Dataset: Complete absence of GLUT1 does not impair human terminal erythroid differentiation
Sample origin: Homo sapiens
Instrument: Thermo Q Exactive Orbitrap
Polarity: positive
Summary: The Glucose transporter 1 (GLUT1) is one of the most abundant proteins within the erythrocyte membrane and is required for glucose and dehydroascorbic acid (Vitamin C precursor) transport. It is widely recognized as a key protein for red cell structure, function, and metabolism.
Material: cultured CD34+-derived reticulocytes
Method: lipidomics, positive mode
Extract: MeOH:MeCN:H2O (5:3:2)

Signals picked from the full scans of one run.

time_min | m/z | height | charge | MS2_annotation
3.01 | 807.6353 | 4.0e5 | 1 |
3.01 | 190.1432 | 3.0e5 | - |
3.03 | 810.5981 | 4.4e7 | 1 | C46H84NO8P [M+H]+
3.03 | 786.5984 | 2.0e7 | 1 |
3.03 | 750.5413 | 1.5e7 | 1 |
3.03 | 1194.8150 | 1.2e7 | 1 |
3.03 | 868.6510 | 4.9e6 | 1 |
3.03 | 836.6134 | 3.1e6 | 1 |
3.03 | 844.6520 | 2.2e6 | 1 |
3.03 | 832.5813 | 1.4e6 | 1 | C46H84NO8P [M+Na]+
3.03 | 783.6356 | 8.3e5 | 1 |
3.03 | 878.6696 | 5.5e5 | 1 |
3.03 | 757.6203 | 4.2e5 | - |
3.03 | 848.5550 | 3.9e5 | 1 |
3.03 | 894.6652 | 2.7e5 | - |
3.03 | 781.5910 | 2.0e5 | - |
3.03 | 727.5432 | 2.0e5 | - |
3.05 | 820.6175 | 4.4e6 | 1 |
3.05 | 1235.8417 | 3.9e6 | - |
3.05 | 718.5363 | 2.0e6 | - | PE 34:1, C39H76NO8P [M+H]+
3.05 | 772.5235 | 7.3e5 | 1 |
3.05 | 862.6293 | 4.7e5 | - |
3.05 | 429.3717 | 3.3e5 | - |
3.07 | 768.5521 | 1.3e7 | 1 |
3.07 | 809.6513 | 2.9e6 | - |
3.07 | 776.5567 | 1.9e6 | 1 |
3.07 | 774.5985 | 1.9e6 | 1 |
3.07 | 794.5674 | 1.6e6 | 1 |
3.07 | 790.5344 | 1.1e6 | - |
3.07 | 744.5522 | 8.1e5 | 1 |
3.07 | 627.5329 | 3.1e5 | - |
3.07 | 846.6336 | 2.8e5 | 1 |
3.07 | 806.5079 | 2.7e5 | - |
3.07 | 831.6349 | 2.3e5 | 1 |
3.07 | 808.6204 | 1.8e5 | - |
3.07 | 842.6014 | 1.6e5 | 1 |
3.09 | 796.6157 | 8.5e6 | 1 |
3.09 | 746.6044 | 8.1e6 | 1 |
3.09 | 773.6236 | 2.4e6 | - |
3.09 | 835.6664 | 4.2e5 | 1 |
